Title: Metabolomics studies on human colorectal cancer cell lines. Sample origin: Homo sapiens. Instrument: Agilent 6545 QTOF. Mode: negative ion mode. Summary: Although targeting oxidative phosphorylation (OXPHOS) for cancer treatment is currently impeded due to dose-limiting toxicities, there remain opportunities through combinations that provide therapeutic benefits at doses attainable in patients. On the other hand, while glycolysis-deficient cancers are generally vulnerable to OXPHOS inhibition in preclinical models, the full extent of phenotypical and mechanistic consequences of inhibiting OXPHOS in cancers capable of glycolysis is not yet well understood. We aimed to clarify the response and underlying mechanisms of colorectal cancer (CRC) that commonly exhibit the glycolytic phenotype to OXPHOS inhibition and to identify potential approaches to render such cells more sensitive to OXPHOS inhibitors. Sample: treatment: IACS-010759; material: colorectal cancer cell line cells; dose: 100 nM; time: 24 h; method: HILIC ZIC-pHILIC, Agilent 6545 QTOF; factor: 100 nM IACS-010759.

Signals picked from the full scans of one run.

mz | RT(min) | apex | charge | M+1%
164.035 | 2.09 | 1.4e4 | - | -
652.087 | 2.09 | 1.4e4 | - | -
716.605 | 2.09 | 1.3e4 | - | -
547.081 | 2.09 | 1.3e4 | - | -
298.036 | 2.09 | 1.3e4 | - | -
599.600 | 2.09 | 1.3e4 | - | -
835.157 | 2.09 | 1.3e4 | 1 | 42
426.082 | 2.09 | 1.2e4 | 2 | 63
617.164 | 2.09 | 1.2e4 | - | -
538.092 | 2.09 | 1.2e4 | - | -
206.009 | 2.09 | 1.1e4 | - | -
435.083 | 2.10 | 2.5e5 | 1 | 24
435.106 | 2.10 | 1.5e5 | - | -
252.015 | 2.10 | 1.2e5 | 1 | 23
252.034 | 2.10 | 6.2e4 | - | -
252.998 | 2.10 | 2.8e4 | - | -
617.084 | 2.10 | 1.6e4 | - | -
249.992 | 2.18 | 1.3e5 | - | -
560.874 | 2.31 | 1.3e4 | - | -
981.995 | 2.59 | 8.5e5 | - | -
131.013 | 2.74 | 1.4e4 | - | -
435.106 | 2.80 | 1.8e4 | - | -
119.036 | 3.05 | 1.7e5 | - | -
417.096 | 3.05 | 3.5e4 | - | -
778.514 | 3.19 | 1.4e4 | - | -
473.280 | 3.21 | 1.6e5 | 1 | 30
473.304 | 3.21 | 8.5e4 | - | -
865.500 | 3.21 | 2.3e4 | 1 | 54
489.276 | 3.21 | 1.1e4 | 1 | 36
909.547 | 3.23 | 3.8e4 | - | -
465.304 | 3.23 | 3.6e4 | 1 | 30
884.536 | 3.24 | 3.0e4 | - | -
867.544 | 3.24 | 2.5e4 | - | -
857.517 | 3.24 | 2.3e4 | - | -
865.559 | 3.24 | 1.7e4 | - | -
885.548 | 3.25 | 1.3e5 | 1 | 48
881.518 | 3.25 | 1.8e4 | 1 | 53
913.576 | 3.25 | 1.6e4 | 1 | 49
835.533 | 3.27 | 8.6e4 | 1 | 70
887.561 | 3.27 | 6.4e4 | 1 | 44
747.516 | 3.27 | 3.8e4 | - | -
869.560 | 3.27 | 2.9e4 | - | -
911.561 | 3.27 | 2.9e4 | 1 | 53
859.532 | 3.27 | 2.6e4 | 1 | 59
910.551 | 3.27 | 2.1e4 | - | -
655.420 | 3.27 | 1.8e4 | 1 | 44
833.551 | 3.27 | 1.6e4 | - | -
897.586 | 3.27 | 1.5e4 | - | -
838.552 | 3.27 | 1.2e4 | 1 | 44
863.563 | 3.28 | 8.4e4 | 1 | 49
861.548 | 3.28 | 7.4e4 | 1 | 57
883.533 | 3.28 | 5.9e4 | - | -
834.526 | 3.28 | 4.9e4 | - | -
786.528 | 3.28 | 2.6e4 | - | -
895.574 | 3.28 | 2.1e4 | - | -
915.594 | 3.28 | 2.0e4 | 1 | 57
810.527 | 3.28 | 1.8e4 | 1 | 48
788.544 | 3.29 | 2.2e5 | 1 | 44
833.516 | 3.29 | 3.0e4 | - | -
812.542 | 3.29 | 2.1e4 | - | -
871.576 | 3.29 | 1.6e4 | - | -
872.614 | 3.29 | 1.6e4 | - | -
773.533 | 3.29 | 1.4e4 | - | -
858.522 | 3.29 | 1.2e4 | - | -
816.571 | 3.30 | 3.5e4 | 1 | 49
760.514 | 3.30 | 2.6e4 | - | -
814.557 | 3.30 | 2.0e4 | 1 | 49
802.568 | 3.30 | 1.8e4 | 1 | 53
807.498 | 3.30 | 1.5e4 | 1 | 65
772.532 | 3.30 | 1.5e4 | - | -
761.532 | 3.30 | 1.3e4 | - | -
473.399 | 3.31 | 2.6e4 | 1 | 40
837.544 | 3.31 | 2.4e4 | - | -
896.589 | 3.31 | 1.4e4 | - | -
787.532 | 3.31 | 1.3e4 | - | -
535.518 | 3.31 | 1.2e4 | - | -
774.541 | 3.32 | 4.4e4 | 1 | 55
529.461 | 3.32 | 2.7e4 | 1 | 39
647.616 | 3.32 | 1.2e4 | - | -
819.551 | 3.33 | 3.0e4 | - | -
870.581 | 3.33 | 2.3e4 | - | -
842.569 | 3.33 | 1.9e4 | - | -
562.502 | 3.33 | 1.3e4 | - | -
536.505 | 3.34 | 9.7e4 | 1 | 37
766.539 | 3.34 | 6.9e4 | 1 | 49
748.525 | 3.34 | 5.2e4 | 1 | 50
790.544 | 3.34 | 4.9e4 | 1 | 36
746.511 | 3.34 | 3.9e4 | - | -
844.589 | 3.34 | 2.9e4 | 1 | 53
722.510 | 3.34 | 2.7e4 | 1 | 49
339.221 | 3.34 | 2.6e4 | 1 | 21
866.553 | 3.34 | 2.4e4 | - | -
563.550 | 3.34 | 1.6e4 | 1 | 57
762.522 | 3.34 | 1.6e4 | - | -
843.560 | 3.34 | 1.3e4 | - | -
846.585 | 3.36 | 8.0e4 | - | -
848.600 | 3.36 | 6.8e4 | 1 | 50
325.183 | 3.36 | 6.7e4 | - | -
750.540 | 3.36 | 3.0e4 | - | -
646.612 | 3.36 | 2.4e4 | - | -
806.580 | 3.36 | 2.4e4 | 1 | 50
874.616 | 3.36 | 2.3e4 | 1 | 53
894.582 | 3.36 | 1.7e4 | - | -
339.198 | 3.37 | 4.7e4 | - | -
742.538 | 3.37 | 3.5e4 | 1 | 53
325.203 | 3.37 | 3.4e4 | - | -
868.565 | 3.37 | 2.9e4 | - | -
720.495 | 3.37 | 1.7e4 | - | -
620.597 | 3.37 | 1.5e4 | 1 | 46
795.557 | 3.37 | 1.3e4 | - | -
714.501 | 3.37 | 1.3e4 | 1 | 48
840.547 | 3.37 | 1.2e4 | - | -
807.540 | 3.37 | 1.1e4 | 1 | 59
776.555 | 3.38 | 3.0e4 | 1 | 49
745.555 | 3.38 | 1.7e4 | - | -
818.556 | 3.39 | 5.0e4 | - | -
648.628 | 3.39 | 4.5e4 | 1 | 46
847.588 | 3.39 | 4.3e4 | - | -
716.518 | 3.39 | 1.9e4 | 1 | 46
768.549 | 3.39 | 1.7e4 | - | -
728.555 | 3.39 | 1.4e4 | 1 | 50
726.540 | 3.39 | 1.2e4 | - | -
820.569 | 3.40 | 1.6e5 | 1 | 48
792.542 | 3.40 | 6.3e4 | 1 | 47
804.577 | 3.40 | 1.5e4 | - | -
751.544 | 3.40 | 1.4e4 | - | -
744.553 | 3.41 | 3.9e4 | - | -
794.554 | 3.41 | 3.2e4 | - | -
297.152 | 3.41 | 2.4e4 | 1 | 21
714.545 | 3.41 | 2.2e4 | - | -
265.147 | 3.41 | 1.7e4 | 1 | 18
716.551 | 3.41 | 1.4e4 | 1 | 44
698.551 | 3.41 | 1.1e4 | - | -
283.263 | 3.42 | 5.8e4 | 1 | 21
700.526 | 3.42 | 2.3e4 | 1 | 55
724.521 | 3.42 | 1.2e4 | - | -
311.168 | 3.43 | 6.8e4 | 1 | 20
311.187 | 3.43 | 3.4e4 | - | -
281.247 | 3.43 | 3.3e4 | 1 | 21
326.186 | 3.43 | 1.4e4 | - | -
832.588 | 3.45 | 1.2e4 | - | -
623.152 | 3.45 | 1.1e4 | - | -
281.267 | 3.46 | 1.5e4 | - | -
327.231 | 3.46 | 1.1e4 | - | -
283.282 | 3.47 | 2.7e4 | 1 | 22
833.549 | 3.48 | 1.2e4 | - | -
255.232 | 3.49 | 4.7e4 | - | -
255.251 | 3.49 | 2.8e4 | - | -
764.556 | 3.50 | 5.6e4 | - | -
715.550 | 3.51 | 1.1e4 | - | -
323.148 | 3.55 | 2.3e4 | - | -
826.674 | 3.55 | 1.2e4 | - | -
323.170 | 3.55 | 1.1e4 | - | -
279.159 | 3.57 | 1.3e4 | 1 | 22
765.564 | 3.58 | 2.6e4 | - | -
267.159 | 3.58 | 1.3e4 | - | -
309.170 | 3.60 | 4.8e4 | - | -
309.191 | 3.60 | 2.5e4 | 1 | 18
221.154 | 3.60 | 1.8e4 | - | -
295.154 | 3.60 | 1.5e4 | 1 | 21
293.175 | 3.62 | 1.7e5 | 1 | 18
293.196 | 3.62 | 9.0e4 | 1 | 17
271.118 | 3.64 | 1.3e4 | - | -
244.137 | 3.66 | 1.4e4 | - | -
236.104 | 3.66 | 1.2e4 | - | -
763.560 | 3.69 | 1.0e5 | - | -
269.138 | 3.72 | 1.2e4 | - | -
209.094 | 3.85 | 1.3e4 | - | -
61.989 | 3.89 | 2.3e4 | - | -
230.986 | 3.89 | 1.2e4 | - | -
61.999 | 3.90 | 1.2e4 | - | -
311.187 | 3.94 | 1.4e4 | - | -
242.175 | 4.11 | 6.7e4 | 1 | 18
242.194 | 4.11 | 3.1e4 | 1 | 17
228.160 | 4.33 | 2.0e4 | 1 | 16
297.170 | 4.36 | 2.8e5 | 1 | 17
297.189 | 4.36 | 1.4e5 | 1 | 16
235.170 | 4.36 | 3.5e4 | 1 | 17
235.188 | 4.36 | 1.7e4 | - | -
341.159 | 4.37 | 8.5e4 | 1 | 20
341.181 | 4.37 | 4.1e4 | - | -
417.095 | 4.40 | 1.8e4 | - | -
766.567 | 4.45 | 1.2e4 | - | -
303.144 | 4.48 | 2.4e4 | 1 | 17
214.144 | 4.49 | 3.2e4 | 1 | 14
214.162 | 4.49 | 1.6e4 | 1 | 12
129.055 | 4.49 | 1.3e4 | - | -
303.164 | 4.49 | 1.2e4 | - | -
237.124 | 4.51 | 8.9e4 | 1 | 15
237.143 | 4.51 | 4.7e4 | 1 | 13
241.144 | 4.51 | 3.6e4 | 1 | 16
236.093 | 4.51 | 2.4e4 | 1 | 14
241.161 | 4.51 | 1.7e4 | - | -
289.129 | 4.51 | 1.6e4 | 1 | 18
236.111 | 4.51 | 1.2e4 | - | -
202.108 | 4.52 | 3.4e4 | 1 | 14
202.126 | 4.52 | 1.6e4 | 1 | 23
211.097 | 4.53 | 1.5e4 | 1 | 13
116.907 | 4.78 | 1.2e5 | - | -
116.921 | 4.78 | 6.2e4 | - | -
118.918 | 4.80 | 6.3e4 | - | -
120.901 | 4.80 | 4.0e4 | - | -
120.914 | 4.80 | 1.9e4 | - | -
118.904 | 4.82 | 1.2e5 | - | -
417.095 | 5.19 | 1.4e4 | - | -
119.050 | 5.29 | 8.5e4 | - | -
417.096 | 5.43 | 1.3e4 | - | -
120.040 | 5.62 | 1.3e4 | - | -
252.015 | 5.75 | 1.5e4 | - | -
249.993 | 6.03 | 1.4e5 | - | -
435.084 | 6.42 | 1.7e4 | - | -
417.095 | 6.50 | 1.7e4 | - | -
283.263 | 6.75 | 1.3e4 | - | -
996.011 | 6.82 | 4.4e4 | - | -
135.971 | 6.83 | 1.1e4 | - | -
325.183 | 7.05 | 1.6e4 | - | -
352.076 | 7.05 | 1.6e4 | - | -
248.974 | 7.08 | 1.2e7 | 1 | 3
249.993 | 7.09 | 1.8e5 | - | -
417.095 | 7.10 | 1.8e4 | - | -
562.873 | 7.12 | 2.1e4 | - | -
311.168 | 7.12 | 1.5e4 | 1 | 28
1169.975 | 7.13 | 6.8e4 | 1 | 22
239.140 | 7.13 | 1.4e4 | - | -
471.942 | 7.13 | 1.2e4 | - | -
337.904 | 7.17 | 1.1e5 | 1 | 4
337.926 | 7.17 | 5.1e4 | - | -
560.874 | 7.17 | 5.0e4 | - | -
339.923 | 7.17 | 2.2e4 | - | -
388.969 | 7.18 | 1.2e4 | - | -
353.049 | 7.19 | 2.3e5 | 1 | 20
237.124 | 7.19 | 1.7e5 | 1 | 14
353.071 | 7.19 | 1.2e5 | 1 | 19
237.143 | 7.19 | 8.6e4 | 1 | 13
297.170 | 7.19 | 6.0e4 | 1 | 17
297.190 | 7.19 | 2.8e4 | - | -
190.054 | 7.20 | 6.7e4 | 1 | 12
190.070 | 7.20 | 3.4e4 | - | -
134.047 | 7.20 | 2.8e4 | - | -
178.050 | 7.20 | 2.4e4 | 1 | 15
371.059 | 7.20 | 2.2e4 | 1 | 20
341.160 | 7.20 | 2.0e4 | 1 | 22
121.029 | 7.20 | 1.8e4 | - | -
173.045 | 7.20 | 1.8e4 | - | -
188.093 | 7.20 | 1.8e4 | - | -
303.144 | 7.20 | 1.8e4 | - | -
121.042 | 7.20 | 1.7e4 | - | -
99.009 | 7.20 | 1.5e4 | - | -
289.129 | 7.20 | 1.5e4 | 1 | 20
371.081 | 7.20 | 1.1e4 | - | -
176.038 | 7.21 | 9.7e4 | - | -
176.054 | 7.21 | 4.7e4 | - | -
186.113 | 7.21 | 2.9e4 | 1 | 16
134.061 | 7.21 | 1.4e4 | - | -
186.130 | 7.21 | 1.4e4 | - | -
174.023 | 7.21 | 1.1e4 | - | -
417.096 | 7.67 | 1.6e4 | 1 | 25
133.991 | 7.68 | 1.9e4 | - | -
191.082 | 7.71 | 2.1e4 | 1 | 12
168.066 | 7.91 | 1.2e4 | 1 | 11
435.105 | 7.91 | 1.2e4 | - | -
417.095 | 8.11 | 1.6e4 | - | -
417.095 | 8.20 | 1.6e4 | - | -
435.084 | 8.45 | 2.5e4 | - | -
252.015 | 8.48 | 1.4e4 | - | -
417.095 | 8.56 | 1.6e4 | - | -
187.061 | 8.71 | 2.2e4 | - | -
322.098 | 8.80 | 1.1e4 | 1 | 25
435.106 | 8.98 | 1.3e4 | - | -
417.096 | 9.28 | 1.7e4 | - | -
322.098 | 9.36 | 2.5e4 | 1 | 18
219.124 | 9.38 | 3.3e4 | - | -
146.082 | 9.38 | 2.7e4 | - | -
88.040 | 9.39 | 1.9e4 | - | -
61.989 | 9.40 | 5.8e4 | - | -
322.077 | 9.40 | 4.8e4 | - | -
400.055 | 9.40 | 1.4e4 | - | -
435.106 | 9.40 | 1.2e4 | - | -
218.103 | 9.41 | 8.3e5 | - | -
218.120 | 9.41 | 3.2e5 | - | -
437.215 | 9.41 | 1.1e5 | 1 | 22
281.099 | 9.41 | 5.6e4 | 1 | 12
445.200 | 9.41 | 2.0e4 | - | -
281.119 | 9.42 | 2.7e4 | 1 | 12
128.021 | 9.42 | 2.1e4 | - | -
146.096 | 9.42 | 1.3e4 | - | -
61.999 | 9.43 | 3.2e4 | - | -
219.107 | 9.44 | 6.4e4 | 1 | 15
321.080 | 9.44 | 1.2e4 | - | -
86.000 | 9.48 | 1.9e4 | - | -
417.095 | 9.48 | 1.7e4 | - | -
417.096 | 9.66 | 1.6e4 | - | -
164.002 | 9.68 | 1.6e4 | - | -
82.954 | 9.78 | 1.9e4 | - | -
166.018 | 10.02 | 1.6e4 | - | -
190.072 | 10.15 | 1.9e4 | 1 | 11
181.050 | 10.18 | 3.5e4 | - | -
181.067 | 10.20 | 1.8e4 | 1 | 13
352.076 | 10.64 | 2.0e4 | - | -
417.095 | 10.78 | 1.5e4 | - | -
160.077 | 10.80 | 1.9e4 | 1 | 10
160.061 | 10.82 | 3.7e4 | - | -
186.062 | 10.94 | 2.4e4 | - | -
89.024 | 11.00 | 1.7e5 | - | -
89.036 | 11.00 | 8.2e4 | 1 | 5
351.132 | 11.01 | 2.1e4 | 1 | 28
187.042 | 11.02 | 1.8e5 | 1 | 9
187.057 | 11.02 | 9.6e4 | - | -
186.045 | 11.02 | 4.7e4 | - | -
164.071 | 11.03 | 2.3e5 | - | -
164.087 | 11.03 | 1.2e5 | - | -
115.021 | 11.03 | 1.6e4 | - | -
270.975 | 11.03 | 1.4e4 | 1 | 19
165.075 | 11.07 | 2.4e4 | - | -
165.090 | 11.07 | 1.2e4 | - | -
338.036 | 11.08 | 1.2e4 | - | -
146.061 | 11.14 | 1.3e4 | - | -
146.045 | 11.16 | 2.7e4 | - | -
217.099 | 11.72 | 2.5e4 | 1 | 13
217.082 | 11.74 | 5.3e4 | - | -
136.107 | 11.83 | 3.4e4 | - | -
130.100 | 11.84 | 9.9e4 | - | -
130.087 | 11.85 | 2.0e5 | 1 | 7
155.010 | 11.87 | 1.9e4 | 1 | 11
136.121 | 11.87 | 1.6e4 | - | -
111.020 | 11.89 | 2.0e4 | - | -
279.059 | 11.90 | 1.9e4 | 1 | 15
128.035 | 11.91 | 1.1e6 | 1 | 5
128.049 | 11.91 | 4.1e5 | 1 | 6
128.021 | 11.96 | 1.3e4 | - | -
190.014 | 11.96 | 1.1e4 | - | -
60.993 | 12.02 | 1.2e4 | - | -
302.020 | 12.07 | 1.5e4 | - | -
302.000 | 12.08 | 3.0e4 | 1 | 17
417.096 | 12.13 | 1.4e4 | - | -
126.904 | 12.19 | 2.1e4 | - | -
187.072 | 12.34 | 2.4e4 | - | -
187.089 | 12.35 | 1.3e4 | - | -
192.033 | 12.45 | 2.8e4 | 1 | 11
131.090 | 12.46 | 1.5e4 | - | -
192.049 | 12.46 | 1.3e4 | - | -
130.087 | 12.50 | 2.0e5 | - | -
130.101 | 12.50 | 1.0e5 | - | -
147.049 | 12.51 | 2.9e4 | - | -
116.048 | 12.53 | 1.9e4 | - | -
116.035 | 12.54 | 3.7e4 | - | -
146.046 | 12.55 | 6.6e5 | - | -
146.061 | 12.55 | 2.5e5 | - | -
417.095 | 12.56 | 1.3e4 | - | -
98.036 | 12.56 | 1.2e4 | - | -
74.025 | 12.58 | 3.1e4 | - | -
98.025 | 12.58 | 2.3e4 | 1 | 6
74.035 | 12.58 | 1.5e4 | - | -
147.064 | 12.59 | 1.4e4 | - | -
84.046 | 12.60 | 1.5e4 | - | -
320.011 | 12.61 | 1.3e4 | 1 | 21
148.044 | 12.85 | 8.6e4 | - | -
322.009 | 12.85 | 1.5e4 | 1 | 20
148.058 | 12.91 | 4.3e4 | - | -
157.050 | 12.95 | 3.2e4 | - | -
127.076 | 13.00 | 2.7e4 | 1 | 10
127.091 | 13.00 | 1.3e4 | - | -
171.066 | 13.02 | 1.7e5 | 1 | 9
171.081 | 13.02 | 8.5e4 | 1 | 10
203.100 | 13.02 | 2.8e4 | - | -
203.082 | 13.03 | 5.1e4 | - | -
157.065 | 13.05 | 1.4e4 | - | -
128.021 | 13.12 | 1.4e4 | - | -
157.025 | 13.17 | 2.5e4 | - | -
151.041 | 13.17 | 1.6e4 | - | -
417.096 | 13.17 | 1.2e4 | 1 | 30
192.049 | 13.22 | 1.4e4 | - | -
151.026 | 13.23 | 3.0e4 | 1 | 10
192.033 | 13.25 | 3.0e4 | - | -
116.071 | 14.05 | 1.3e5 | 1 | 7
116.085 | 14.05 | 7.0e4 | 1 | 7
122.085 | 14.06 | 2.5e4 | - | -
122.098 | 14.12 | 1.3e4 | - | -
205.083 | 14.32 | 1.3e4 | 1 | 13
251.101 | 14.37 | 1.5e4 | 1 | 14
114.070 | 14.39 | 1.1e5 | - | -
114.056 | 14.40 | 2.3e5 | - | -
417.095 | 14.41 | 1.2e4 | - | -
115.059 | 14.45 | 1.4e4 | - | -
111.032 | 14.57 | 1.1e4 | - | -
111.020 | 14.58 | 2.4e4 | - | -
287.051 | 14.59 | 4.4e4 | 1 | 15
287.071 | 14.59 | 2.2e4 | - | -
135.044 | 14.61 | 1.4e5 | - | -
135.030 | 14.65 | 2.7e5 | 1 | 5
239.003 | 14.68 | 1.7e4 | - | -
129.033 | 14.72 | 1.2e4 | 1 | 8
129.019 | 14.73 | 2.7e4 | - | -
202.048 | 14.74 | 1.2e4 | - | -
85.029 | 14.77 | 1.4e4 | - | -
383.144 | 14.80 | 1.1e4 | - | -
180.066 | 14.82 | 2.3e5 | 1 | 10
383.121 | 14.82 | 2.2e4 | 1 | 21
180.082 | 14.84 | 1.2e5 | 1 | 10
354.031 | 14.86 | 3.5e4 | 1 | 21
